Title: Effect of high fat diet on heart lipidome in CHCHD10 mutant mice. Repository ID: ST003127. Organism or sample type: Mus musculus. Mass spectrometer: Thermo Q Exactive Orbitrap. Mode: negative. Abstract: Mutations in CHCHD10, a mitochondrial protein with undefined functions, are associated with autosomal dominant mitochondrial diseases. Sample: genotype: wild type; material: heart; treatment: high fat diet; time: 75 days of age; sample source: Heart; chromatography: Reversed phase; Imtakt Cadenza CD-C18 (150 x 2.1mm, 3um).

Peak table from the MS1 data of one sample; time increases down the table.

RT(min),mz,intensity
20.91,459.328,4.3e4
20.93,984.625,2.7e5
20.93,849.588,1.0e5
20.93,1052.614,1.0e5
20.93,870.666,7.7e4
20.93,908.608,4.1e4
20.95,822.566,4.2e5
20.95,886.655,3.7e5
20.95,612.558,2.7e5
20.95,629.549,2.2e5
20.95,833.614,1.8e5
20.95,839.555,1.8e5
20.95,933.630,1.7e5
20.95,865.572,9.6e4
20.95,817.571,7.0e4
20.95,812.540,6.3e4
20.95,838.557,5.4e4
20.95,699.592,4.7e4
20.95,1025.594,3.8e4
20.95,907.544,3.8e4
20.97,890.551,8.0e4
20.97,1211.750,6.6e4
20.97,1001.615,6.2e4
20.97,1103.611,4.1e4
20.97,706.939,3.6e4
20.99,1189.768,3.9e5
20.99,723.579,4.9e4
20.99,1069.603,3.6e4
21.01,844.651,1.5e5
21.01,769.624,1.2e5
21.01,1480.959,4.0e4
21.05,614.529,3.6e5
21.05,848.619,1.1e5
21.05,692.546,1.1e5
21.07,798.604,4.1e5
21.07,872.581,2.1e5
21.07,737.596,1.8e5
21.07,889.570,1.1e5
21.07,824.580,9.5e4
21.07,908.563,8.4e4
21.07,866.592,7.4e4
21.07,708.617,6.9e4
21.07,940.568,6.1e4
21.07,725.607,5.0e4
21.07,578.551,3.8e4
21.09,840.576,3.4e5
21.09,857.567,1.9e5
21.09,726.582,1.4e5
21.09,693.580,6.5e4
21.09,835.584,6.5e4
21.09,907.696,5.6e4
21.09,862.556,4.6e4
21.09,925.555,4.3e4
21.11,656.585,3.1e5
21.11,673.575,3.0e5
21.11,763.611,2.2e5
21.11,1463.961,2.1e5
21.11,1215.783,1.6e5
21.11,743.609,1.1e5
21.11,646.556,9.5e4
21.11,1031.734,9.0e4
21.11,1004.728,8.6e4
21.11,676.590,8.5e4
21.11,776.622,5.4e4
21.11,830.546,5.3e4
21.11,1485.942,4.6e4
21.11,832.550,3.9e4
21.13,822.604,3.2e5
21.13,723.537,3.1e5
21.13,814.560,9.6e4
21.13,928.682,8.8e4
21.13,653.585,7.1e4
21.13,563.551,5.5e4
21.13,724.575,4.0e4
21.13,750.637,3.6e4
21.15,896.678,4.8e4
21.17,854.674,4.9e5
21.17,640.545,2.5e5
21.17,871.663,1.3e5
21.17,1180.795,1.0e5
21.17,792.593,8.4e4
21.17,944.668,5.2e4
21.17,718.562,5.2e4
21.17,1461.947,4.3e4
21.19,871.695,3.3e5
21.19,742.577,7.4e4
21.19,939.681,6.3e4
21.19,922.660,5.9e4
21.21,969.650,4.3e4
21.23,834.681,4.7e5
21.23,901.663,1.6e5
21.23,789.627,1.6e5
21.23,612.558,1.1e5
21.23,851.668,7.1e4
21.25,823.648,4.2e4
21.25,894.696,3.9e4
21.27,877.706,3.1e5
21.27,896.644,1.8e5
21.27,675.668,4.0e4
21.27,945.693,3.9e4
